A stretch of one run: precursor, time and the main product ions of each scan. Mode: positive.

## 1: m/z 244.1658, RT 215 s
{"x": [119.0838,133.0628,145.0614,157.0618,159.0778,199.1089,200.1097,201.1240,202.1286,244.1660],
 "h": [12,32,25,64,13,100,10,52,15,74]}

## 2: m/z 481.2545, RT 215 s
{"x": [136.0717,145.0155,159.0294,177.0407,215.0570,222.0815,277.0897,379.1267,423.1482,481.2545],
 "h": [4,3,5,3,3,2,4,4,13,100]}

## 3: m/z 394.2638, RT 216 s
{"x": [98.0584,121.0992,124.0734,150.0888,206.1504,207.1525,209.1251,235.1398,291.2012,376.2530],
 "h": [32,80,51,92,100,13,17,16,13,8]}

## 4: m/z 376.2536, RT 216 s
{"x": [120.0766,121.0984,124.0730,150.0887,188.0640,206.1497,233.1607,235.1390,277.1084,347.1137],
 "h": [35,74,69,89,44,100,71,34,34,35]}

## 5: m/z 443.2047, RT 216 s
{"x": [103.0369,104.0414,131.0666,133.0827,147.0625,163.0918,205.0872,227.0997,249.1117,250.1130],
 "h": [94,12,9,11,14,8,8,18,100,9]}

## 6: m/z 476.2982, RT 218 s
{"x": [133.0829,177.1083,221.1335,227.0986,249.1121,250.1145,459.2697],
 "h": [62,29,6,16,100,4,10]}

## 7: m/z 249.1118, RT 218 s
{"x": [100.9881,139.0473,145.0136,161.0608,163.0244,183.0722,189.0389,207.0491,227.0975,233.0644],
 "h": [34,48,89,69,55,35,100,64,41,89]}

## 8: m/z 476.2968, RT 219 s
{"x": [133.0829,177.1081,221.1334,227.0984,249.1120,459.2689],
 "h": [50,33,6,12,100,9]}

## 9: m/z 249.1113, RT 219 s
{"x": [100.9883,145.0137,161.0605,163.0239,183.0725,189.0391,205.0853,207.0496,227.0981,233.0641],
 "h": [36,100,50,64,31,76,38,48,48,71]}

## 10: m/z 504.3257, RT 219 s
{"x": [133.0829,147.1139,175.0930,176.1019,177.1079,193.0607,221.1350,459.2685,483.2257,504.3259],
 "h": [100,16,21,16,54,31,16,41,18,41]}

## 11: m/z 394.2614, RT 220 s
{"x": [98.0579,121.0989,124.0731,150.0882,206.1496,207.1526,209.1241,235.1389,291.1997,376.2514],
 "h": [28,64,42,83,100,10,13,15,11,14]}

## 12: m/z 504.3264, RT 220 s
{"x": [133.0822,150.0873,175.0489,177.1084,193.0621,232.1646,459.2702,460.2729,484.2356,504.3243],
 "h": [100,15,16,72,33,15,69,17,17,34]}

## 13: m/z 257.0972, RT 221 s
{"x": [116.9609,138.0286,147.0340,158.9697,160.9859,178.9961,182.0566,205.0102,231.0263,249.0367],
 "h": [51,66,35,19,43,53,19,100,21,50]}

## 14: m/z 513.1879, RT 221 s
{"x": [249.0359,277.0894,293.0627,336.0797,337.0871,381.1120,425.1357,469.1626,511.1962,513.1870],
 "h": [23,13,15,12,12,24,24,38,88,100]}

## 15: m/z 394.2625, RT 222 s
{"x": [98.0583,121.0989,124.0736,150.0886,151.0916,206.1498,207.1525,209.1242,235.1392,376.2516],
 "h": [37,78,48,100,9,89,13,16,14,16]}

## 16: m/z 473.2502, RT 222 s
{"x": [103.0367,131.0673,133.0833,147.0620,175.0935,177.1084,221.1330,415.2438,459.2708],
 "h": [52,10,100,10,8,53,10,5,16]}

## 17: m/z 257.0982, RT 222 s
{"x": [116.9605,138.0302,146.0381,147.0349,158.9706,160.9861,161.0619,178.9970,205.0108,249.0375],
 "h": [42,31,36,43,30,71,46,56,100,42]}

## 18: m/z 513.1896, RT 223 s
{"x": [189.0381,233.0652,249.0360,251.0759,277.0907,321.1137,453.1899,469.1652,511.1959,513.1902],
 "h": [12,20,9,9,16,8,9,14,100,27]}

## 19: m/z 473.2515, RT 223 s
{"x": [103.0372,131.0683,133.0836,147.0620,163.0927,175.0936,177.1082,221.1344,415.2494,459.2722],
 "h": [67,9,100,11,6,14,57,9,6,15]}

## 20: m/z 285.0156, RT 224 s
{"x": [92.0484,108.0423,109.0474,130.0141,132.0119,156.0086,157.0111,158.0019,219.0416],
 "h": [28,100,5,18,6,64,4,5,6]}

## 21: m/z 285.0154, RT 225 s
{"x": [92.0481,108.0425,109.0468,130.0158,130.0660,156.0083,157.0116,158.0029,201.0485,285.0145],
 "h": [26,100,13,26,7,76,11,9,8,6]}

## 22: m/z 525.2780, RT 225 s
{"x": [136.0743,164.0669,215.1349,312.1916,439.1600,467.1662,469.1670,481.1843,483.1511,525.2792],
 "h": [2,2,3,5,2,2,2,3,2,100]}

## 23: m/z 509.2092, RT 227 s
{"x": [271.1223,393.1989,394.2065,451.2054,452.2068,453.2093,509.2092],
 "h": [2,5,2,35,8,2,100]}

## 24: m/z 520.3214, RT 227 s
{"x": [133.0829,134.0854,177.1080,178.1106,221.1323,249.1111,265.1585,271.1242,503.2941],
 "h": [73,5,48,5,8,7,4,100,15]}

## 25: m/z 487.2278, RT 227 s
{"x": [103.0362,103.0714,104.0374,119.0639,133.0812,147.0637,160.0418,163.0907,249.1147,271.1224],
 "h": [100,12,11,12,20,20,14,12,10,12]}

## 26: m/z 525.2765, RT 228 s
{"x": [249.1088,271.1225,272.1240,525.2801],
 "h": [1,10,1,100]}

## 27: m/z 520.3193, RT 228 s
{"x": [133.0822,134.0842,177.1072,221.1315,249.1100,271.1232,272.1248,503.2921],
 "h": [62,4,29,6,9,100,5,9]}

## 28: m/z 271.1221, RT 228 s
{"x": [145.0133,161.0592,163.0229,189.0373,205.0846,207.0473,233.0617,249.1101,251.0718,271.1227],
 "h": [67,48,47,91,32,88,100,65,60,54]}

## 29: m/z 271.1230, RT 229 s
{"x": [100.9876,145.0133,161.0600,163.0231,189.0384,207.0480,233.0633,249.1105,251.0737,271.1232],
 "h": [38,93,62,71,100,75,94,45,57,64]}

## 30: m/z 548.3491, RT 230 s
{"x": [133.0822,175.0923,177.1076,193.0604,195.0558,221.1304,459.2648,503.2912,527.2487,548.3508],
 "h": [100,14,75,23,22,27,16,64,36,63]}

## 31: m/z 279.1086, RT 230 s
{"x": [116.9600,138.0283,147.0332,158.9703,160.0411,160.9850,178.9959,205.0097,231.0237,249.0352],
 "h": [26,100,40,17,31,31,47,94,15,56]}

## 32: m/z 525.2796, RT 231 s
{"x": [249.1112,271.1237,272.1274,525.2823],
 "h": [1,6,1,100]}

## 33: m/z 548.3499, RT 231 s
{"x": [133.0826,175.0507,175.0932,177.1074,193.0584,195.0543,221.1318,503.2909,527.2504,548.3491],
 "h": [100,16,17,74,26,25,26,48,22,47]}

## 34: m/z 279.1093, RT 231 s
{"x": [116.9607,138.0293,147.0335,160.0412,160.9853,178.9947,202.9961,205.0106,231.0230,249.0350],
 "h": [32,95,49,30,50,44,21,100,18,57]}

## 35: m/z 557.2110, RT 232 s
{"x": [233.0636,251.0752,277.0893,303.1082,337.0865,468.1537,469.1565,513.1849,555.2190,557.2136],
 "h": [9,7,9,6,10,7,11,17,100,42]}

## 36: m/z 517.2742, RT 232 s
{"x": [103.0365,131.0668,133.0832,134.0853,147.0623,175.0919,177.1076,221.1328,265.1568,503.2949],
 "h": [56,9,100,5,8,11,57,14,5,16]}

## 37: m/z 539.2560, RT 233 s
{"x": [481.2519,482.2537,483.2567,539.2573],
 "h": [12,3,1,100]}

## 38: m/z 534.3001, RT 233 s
{"x": [103.0368,131.0670,133.0824,147.0616,163.0928,175.0912,177.1074,191.0878,235.1131,517.2731],
 "h": [100,15,63,24,16,14,38,16,10,18]}

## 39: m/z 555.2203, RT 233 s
{"x": [136.0708,207.0499,215.1327,233.0612,251.0793,321.1157,523.2606,524.2780,553.3194,555.2230],
 "h": [7,5,5,6,5,5,5,5,5,100]}

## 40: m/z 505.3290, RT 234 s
{"x": [124.0731,147.1140,150.0886,176.1035,209.1236,232.1651,233.1674,235.1391,261.1542,487.3182],
 "h": [22,100,58,43,21,72,12,29,27,21]}

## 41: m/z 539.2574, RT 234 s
{"x": [481.2518,482.2547,483.2567,539.2573],
 "h": [13,3,1,100]}

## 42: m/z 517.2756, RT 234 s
{"x": [103.0369,131.0674,133.0830,134.0881,147.0626,175.0923,177.1087,221.1331,503.2940],
 "h": [40,8,100,4,10,8,41,10,15]}

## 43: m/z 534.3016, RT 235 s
{"x": [103.0366,131.0679,133.0828,147.0622,175.0925,177.1083,191.0866,235.1093,481.2577,517.2731],
 "h": [100,17,73,22,21,43,20,23,13,20]}

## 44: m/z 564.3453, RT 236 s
{"x": [133.0829,134.0856,175.0922,177.1077,178.1108,221.1322,265.1569,293.1358,547.3181,548.3218],
 "h": [100,8,6,66,8,13,7,58,21,6]}

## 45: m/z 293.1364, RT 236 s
{"x": [145.0138,161.0600,163.0230,189.0384,207.0484,233.0632,251.0730,271.1238,277.0880,293.1353],
 "h": [73,48,52,89,64,100,58,48,64,93]}

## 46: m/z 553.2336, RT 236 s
{"x": [134.0871,160.0417,177.1052,182.0528,204.0675,301.1227,425.1340,469.1550,495.2281,553.2315],
 "h": [9,7,14,8,8,9,8,8,24,100]}

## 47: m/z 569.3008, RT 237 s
{"x": [271.1212,293.1345,294.1365,569.3047],
 "h": [1,11,1,100]}

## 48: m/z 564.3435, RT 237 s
{"x": [133.0822,134.0853,177.1064,178.1092,221.1315,271.1228,293.1350,547.3150],
 "h": [62,4,37,4,6,8,100,10]}

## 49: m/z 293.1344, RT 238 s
{"x": [145.0119,161.0593,163.0224,189.0373,207.0480,233.0625,251.0721,271.1216,277.0878,293.1336],
 "h": [77,56,59,93,82,100,60,67,67,100]}

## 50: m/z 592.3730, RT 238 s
{"x": [133.0814,175.0491,177.1068,178.1075,193.0582,195.0536,547.3180,548.3228,571.2755,592.3719],
 "h": [100,14,65,14,21,17,35,13,25,52]}

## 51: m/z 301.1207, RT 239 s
{"x": [116.9593,138.0281,147.0333,160.0409,160.9846,178.9945,182.0525,205.0102,249.0355,293.0587],
 "h": [29,100,67,27,37,50,22,80,54,26]}

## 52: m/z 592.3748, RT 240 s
{"x": [115.0713,133.0828,175.0507,177.1063,193.0602,195.0561,221.1327,547.3217,571.2739,592.3748],
 "h": [14,100,18,61,32,21,23,39,34,52]}

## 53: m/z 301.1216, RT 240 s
{"x": [116.9598,138.0289,147.0334,160.0414,160.9852,178.9952,182.0530,205.0093,249.0353,293.0610],
 "h": [25,100,57,29,38,39,26,84,43,28]}

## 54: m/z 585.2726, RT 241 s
{"x": [525.2758,583.2792,585.2757],
 "h": [11,100,19]}

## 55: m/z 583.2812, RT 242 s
{"x": [525.2775,526.2798,527.2835,583.2820],
 "h": [10,3,1,100]}

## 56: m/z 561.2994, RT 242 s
{"x": [103.0369,131.0669,133.0831,147.0612,175.0924,177.1084,221.1329,265.1568,547.3187],
 "h": [29,7,100,8,9,56,9,5,17]}

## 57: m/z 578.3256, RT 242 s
{"x": [103.0363,131.0664,133.0829,147.0617,175.0924,177.1074,191.0867,207.1176,235.1125,561.2993],
 "h": [100,15,74,30,14,38,18,13,12,17]}

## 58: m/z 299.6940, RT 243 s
{"x": [138.0294,139.0466,145.0133,146.0366,147.0344,160.9862,178.9972,205.0118,233.0616,249.0344],
 "h": [88,60,58,61,99,65,56,100,63,64]}

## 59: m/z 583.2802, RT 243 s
{"x": [525.2762,526.2792,527.2831,583.2807],
 "h": [13,3,1,100]}

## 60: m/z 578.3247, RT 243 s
{"x": [103.0365,131.0669,133.0823,147.0614,175.0911,177.1083,191.0853,235.1098,327.6720,561.2976],
 "h": [100,25,85,32,12,39,19,15,13,15]}

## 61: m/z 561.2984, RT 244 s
{"x": [103.0367,131.0668,133.0824,134.0844,147.0611,175.0906,177.1079,221.1341,265.1585,547.3166],
 "h": [53,8,100,8,8,9,63,11,7,20]}

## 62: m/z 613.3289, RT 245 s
{"x": [150.0858,173.1278,176.1018,235.1365,258.1773,261.1521,315.1485,316.1497,598.3809,613.3311],
 "h": [1,2,1,1,2,1,7,1,1,100]}

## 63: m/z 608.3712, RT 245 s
{"x": [133.0827,134.0851,175.0916,177.1075,178.1108,221.1329,265.1581,293.1342,315.1488,591.3430],
 "h": [98,7,7,55,6,12,6,6,100,18]}

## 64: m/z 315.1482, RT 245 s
{"x": [145.0131,161.0598,163.0229,189.0382,207.0477,233.0626,251.0731,277.0878,293.1355,315.1480],
 "h": [57,38,32,58,55,84,41,52,52,100]}

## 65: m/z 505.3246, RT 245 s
{"x": [124.0718,147.1128,150.0873,176.1020,209.1223,232.1631,233.1655,235.1374,261.1524,487.3157],
 "h": [25,100,65,43,19,78,14,33,29,27]}

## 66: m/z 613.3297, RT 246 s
{"x": [173.1281,235.1370,258.1778,315.1485,316.1511,598.3802,613.3328],
 "h": [1,1,1,7,1,1,100]}

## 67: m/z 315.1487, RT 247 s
{"x": [145.0132,161.0604,163.0237,189.0385,207.0482,233.0634,251.0738,277.0889,293.1355,315.1483],
 "h": [52,32,38,61,56,94,57,51,45,100]}

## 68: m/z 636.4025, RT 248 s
{"x": [115.0729,133.0826,177.1081,193.0612,195.0578,221.1337,591.3441,592.3474,615.3026,636.4053],
 "h": [18,100,75,20,16,20,48,22,28,74]}

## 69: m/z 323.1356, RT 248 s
{"x": [138.0290,147.0344,160.0416,160.9838,178.9959,182.0544,205.0110,249.0367,279.0689,293.0622],
 "h": [100,84,58,25,36,27,61,50,36,33]}

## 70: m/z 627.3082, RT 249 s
{"x": [171.1086,245.1105,270.1748,569.3058,570.3108,571.3079,627.3095],
 "h": [1,1,1,9,3,1,100]}

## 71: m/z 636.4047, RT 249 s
{"x": [115.0749,133.0826,175.0904,177.1059,221.1310,265.1611,336.6731,383.2106,591.3506,636.4032],
 "h": [19,100,18,62,25,17,17,30,41,75]}

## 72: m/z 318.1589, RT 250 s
{"x": [145.0147,163.0236,168.9965,189.0379,207.0498,208.0530,233.0663,251.0758,252.0786,277.0921],
 "h": [94,78,66,62,64,60,100,64,66,82]}

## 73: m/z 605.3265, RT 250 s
{"x": [103.0368,131.0672,133.0834,147.0621,175.0919,177.1086,221.1333,265.1583,309.1826,591.3459],
 "h": [23,8,100,6,9,52,12,6,5,17]}

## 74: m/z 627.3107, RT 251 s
{"x": [569.3061,569.4034,570.3091,571.3176,627.3115],
 "h": [9,1,2,1,100]}

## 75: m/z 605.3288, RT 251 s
{"x": [103.0374,131.0680,133.0837,147.0633,175.0933,177.1091,191.0874,221.1345,265.1609,591.3510],
 "h": [48,12,100,13,12,75,8,16,8,29]}

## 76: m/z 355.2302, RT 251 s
{"x": [136.0716,166.0831,167.0845,170.1119,180.0640,184.0506,194.0802,196.0942,197.0974,338.0980],
 "h": [27,24,22,29,33,23,24,100,21,21]}

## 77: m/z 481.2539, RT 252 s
{"x": [110.0697,136.0725,147.1100,151.1153,222.0884,337.1653,357.1625,420.2305,479.2378,481.2541],
 "h": [1,1,1,1,1,2,1,1,23,100]}

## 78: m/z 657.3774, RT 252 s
{"x": [337.1724,337.6731,657.3801],
 "h": [2,1,100]}

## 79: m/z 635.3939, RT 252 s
{"x": [131.0712,133.0873,134.0906,175.0978,177.1138,178.1176,221.1396],
 "h": [6,100,8,8,64,6,11]}

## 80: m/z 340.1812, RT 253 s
{"x": [145.0182,161.0677,163.0296,189.0452,207.0555,233.0723,251.0819,315.6608,337.6732,338.1718],
 "h": [49,29,24,45,35,68,37,42,100,57]}

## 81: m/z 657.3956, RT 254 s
{"x": [133.0904,337.1820,337.6831,338.1848,657.3983],
 "h": [1,4,2,1,100]}

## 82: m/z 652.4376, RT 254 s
{"x": [133.0909,134.0938,175.1025,177.1186,221.1456,337.1823,337.6831,635.4066,636.4114,652.4351],
 "h": [100,9,9,64,14,41,13,20,7,9]}

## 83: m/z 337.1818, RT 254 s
{"x": [145.0226,163.0333,189.0501,196.0917,207.0614,233.0782,251.0885,277.1052,315.1675,337.1825],
 "h": [33,25,47,21,36,63,33,46,29,100]}

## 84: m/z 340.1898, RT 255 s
{"x": [145.0200,189.0490,233.0785,234.0784,251.0884,277.1059,315.6666,316.1698,337.6826,338.1814],
 "h": [59,50,60,56,38,66,38,41,100,35]}

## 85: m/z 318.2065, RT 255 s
{"x": [102.0717,111.0769,124.0847,133.0908,134.0946,162.0768,176.1131,177.1162,178.1218,239.1227],
 "h": [50,10,24,100,10,10,11,33,10,10]}

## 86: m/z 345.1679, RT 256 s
{"x": [116.9682,138.0371,147.0430,160.0515,160.9957,179.0059,182.0655,205.0216,249.0502,293.0780],
 "h": [20,100,72,45,25,22,26,55,51,19]}

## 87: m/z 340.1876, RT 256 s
{"x": [145.0221,161.0688,189.0496,207.0594,233.0765,234.0799,277.1033,337.6808,338.1854,340.1856],
 "h": [52,65,75,54,82,44,62,100,60,64]}

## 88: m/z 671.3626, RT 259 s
{"x": [124.1251,133.0903,177.1194,182.0840,314.1260,491.2037,613.3567,614.3588,669.3510,671.3628],
 "h": [1,1,1,1,1,1,7,2,1,100]}

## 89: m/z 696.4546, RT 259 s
{"x": [131.0731,133.0894,175.1012,177.1164,178.1196,221.1440,265.1718,679.4275,680.4332,696.4557],
 "h": [6,100,11,64,6,17,9,23,10,17]}

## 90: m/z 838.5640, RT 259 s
{"x": [235.1493,261.1664,287.1823,310.2228,650.4442,735.4999,820.5551,821.5532,822.5583,838.5637],
 "h": [27,31,30,40,22,26,100,56,20,19]}

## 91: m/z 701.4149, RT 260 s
{"x": [133.0891,359.1905,359.6921,701.4167],
 "h": [1,2,1,100]}

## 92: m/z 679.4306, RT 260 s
{"x": [131.0732,133.0893,134.0930,175.1009,177.1166,178.1197,221.1433],
 "h": [6,100,9,12,59,6,10]}

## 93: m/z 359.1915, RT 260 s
{"x": [145.0203,189.0481,196.0903,207.0586,218.1049,233.0747,251.0863,277.1021,337.1776,359.1920],
 "h": [19,30,23,24,22,42,24,40,28,100]}

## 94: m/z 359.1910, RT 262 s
{"x": [145.0199,189.0472,196.0904,207.0584,218.1037,233.0747,251.0858,277.1028,337.1756,359.1919],
 "h": [16,20,15,23,13,35,22,27,27,100]}

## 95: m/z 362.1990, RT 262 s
{"x": [124.0784,150.0942,157.1031,176.1103,185.1341,199.1517,202.1269,284.2073,359.6912,362.2003],
 "h": [37,73,100,92,49,79,71,29,50,82]}

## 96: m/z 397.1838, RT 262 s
{"x": [117.0721,118.0677,131.0750,144.0829,146.0988,164.0736,190.0900,191.0929,351.1772,352.1801],
 "h": [5,21,5,7,5,20,86,10,100,18]}

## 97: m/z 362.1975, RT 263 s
{"x": [124.0771,144.0933,150.0937,157.1019,176.1091,185.1328,199.1507,202.1255,359.6907,362.1967],
 "h": [55,45,93,73,71,45,61,53,60,100]}

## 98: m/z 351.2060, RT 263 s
{"x": [132.0880,133.0874,177.1139,191.0804,196.0985,217.1046,221.1420,287.1539,331.1779,347.1731],
 "h": [10,100,52,11,12,18,15,10,15,11]}

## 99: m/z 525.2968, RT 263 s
{"x": [129.1046,168.1044,231.1532,287.1639,359.1905,383.2221,431.7630,509.2648,523.2832,525.2955],
 "h": [2,2,2,2,2,2,2,2,13,100]}

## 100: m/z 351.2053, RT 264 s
{"x": [133.0881,154.0719,165.0582,169.0569,177.1154,180.1050,196.0987,203.0839,217.1059,221.1385],
 "h": [75,22,24,21,100,43,69,22,29,23]}

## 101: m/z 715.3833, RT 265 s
{"x": [159.0946,168.1035,180.1031,267.1295,325.1767,381.6889,438.7485,657.3801,658.3809,715.3832],
 "h": [1,2,1,1,1,1,2,4,1,100]}

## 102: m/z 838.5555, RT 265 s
{"x": [235.1479,261.1633,287.1794,310.2210,313.1939,735.4913,736.4941,820.5461,821.5491,838.5571],
 "h": [28,31,23,40,18,34,18,100,58,24]}

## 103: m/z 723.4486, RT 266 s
{"x": [131.0711,133.0880,134.0915,175.0988,177.1146,221.1410,235.1475,284.2046,287.1805,709.4746],
 "h": [11,100,9,9,64,10,8,12,8,17]}

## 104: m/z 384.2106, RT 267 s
{"x": [133.0868,233.0723,277.1008,359.6887,360.1884,374.2145,381.2000,381.7044,382.2023,384.2106],
 "h": [8,11,8,8,6,11,6,21,17,100]}

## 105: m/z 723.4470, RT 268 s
{"x": [133.0875,134.0915,175.0984,177.1139,221.1414,235.1460,261.1628,284.2036,624.4180,709.4747],
 "h": [100,9,9,50,9,9,10,15,9,19]}

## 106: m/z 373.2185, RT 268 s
{"x": [131.0710,133.0877,144.0769,175.0959,177.1148,178.1197,221.1423,243.1181,261.1344,331.1721],
 "h": [11,100,20,10,89,16,16,10,13,16]}

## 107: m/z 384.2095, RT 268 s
{"x": [133.0867,177.1122,189.0447,233.0711,277.1003,374.2128,374.7141,381.7045,382.2018,384.2099],
 "h": [8,5,5,7,6,7,6,14,9,100]}

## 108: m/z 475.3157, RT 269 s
{"x": [150.0925,176.1093,202.1245,211.1484,242.1543,254.1765,255.1625,261.1621,268.1706,310.6970],
 "h": [37,47,30,85,37,58,100,32,85,44]}

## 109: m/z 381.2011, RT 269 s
{"x": [133.0872,189.0446,196.0880,218.1008,233.0724,251.0847,277.0984,321.1256,359.1852,381.2002],
 "h": [21,14,22,22,28,15,23,16,21,100]}

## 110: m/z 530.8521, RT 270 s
{"x": [242.1559,255.1632,261.1638,267.1856,268.1723,281.1794,309.2110,309.7121,310.6987,323.7066],
 "h": [33,78,35,34,67,26,100,39,54,44]}

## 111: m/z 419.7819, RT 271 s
{"x": [124.0768,150.0930,157.1013,170.1100,176.1086,198.1407,202.1245,242.1544,255.1628,261.1634],
 "h": [23,40,28,31,36,100,33,31,68,25]}

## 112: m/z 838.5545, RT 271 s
{"x": [235.1474,261.1630,287.1798,310.2194,313.1959,735.4885,820.5427,821.5485,822.5488,838.5543],
 "h": [22,28,16,39,19,31,100,48,16,21]}

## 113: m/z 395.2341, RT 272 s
{"x": [133.0880,134.0918,144.0794,177.1147,190.0888,221.1421,272.1319,351.1761,375.2077,393.2140],
 "h": [100,10,21,60,26,16,52,26,9,10]}

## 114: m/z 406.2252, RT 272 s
{"x": [133.0880,177.1133,189.0472,207.0572,233.0736,277.1014,403.2154,403.7196,404.2194,406.2251],
 "h": [13,6,4,5,4,4,4,11,6,100]}

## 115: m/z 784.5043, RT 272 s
{"x": [133.0883,134.0905,175.0987,177.1147,178.1183,221.1427,265.1686,767.4749,768.4811,784.5048],
 "h": [100,11,14,71,8,18,8,24,10,25]}

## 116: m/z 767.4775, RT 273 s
{"x": [117.0929,131.0755,133.0880,134.0900,175.0983,177.1149,178.1180,221.1396,265.1696,767.4816],
 "h": [5,9,100,8,16,70,6,12,6,6]}

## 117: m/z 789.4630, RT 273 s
{"x": [133.0891,177.1168,789.4639],
 "h": [1,1,100]}

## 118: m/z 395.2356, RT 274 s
{"x": [133.0887,144.0793,177.1147,190.0894,212.1134,272.1337,273.1343,351.1774,391.2036,393.2197],
 "h": [71,21,48,41,15,100,14,43,11,11]}

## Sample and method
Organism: Homo sapiens
Mass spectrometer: maXis
Study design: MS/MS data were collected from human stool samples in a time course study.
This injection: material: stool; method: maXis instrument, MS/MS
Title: Human Stool Study from Human Stool
